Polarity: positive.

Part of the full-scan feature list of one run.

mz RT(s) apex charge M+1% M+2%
449.270 899 7.2e1 - - -
145.956 899 4.6e1 - - -
223.990 899 3.6e1 - - -
284.915 899 3.2e1 - - -
991.529 899 2.5e1 - - -
512.515 899 2.1e1 - - -
684.149 899 1.7e1 - - -
564.540 899 3.1e1 - - -
562.532 899 2.3e1 - - -
534.508 899 2.3e1 - - -
682.155 899 1.9e1 - - -
182.188 899 1.8e1 - - -
509.483 899 1.7e1 - - -
539.521 899 1.4e1 - - -
568.574 900 2.5e1 - - -
532.478 900 1.6e1 - - -
302.979 900 7.8e1 - - -
543.201 900 6.7e1 1 33 -
590.556 900 2.5e1 - - -
602.571 900 2.1e1 - - -
138.980 901 3.0e1 - - -
991.554 901 2.2e1 - - -
617.416 901 1.9e1 - - -
542.203 901 5.0e1 - - -
506.469 901 3.4e1 - - -
395.362 901 2.4e1 - - -
486.283 901 2.2e1 - - -
156.990 901 1.7e1 - - -
167.991 901 1.5e1 - - -
338.175 902 7.6e1 - - -
263.234 902 5.4e1 - - -
829.496 902 3.2e1 - - -
454.418 902 2.7e1 - - -
606.584 902 2.6e1 - - -
632.609 902 2.4e1 - - -
466.267 902 2.2e1 - - -
790.515 902 1.8e1 - - -
335.168 902 3.8e1 - - -
165.994 902 3.5e1 - - -
304.970 902 2.9e1 - - -
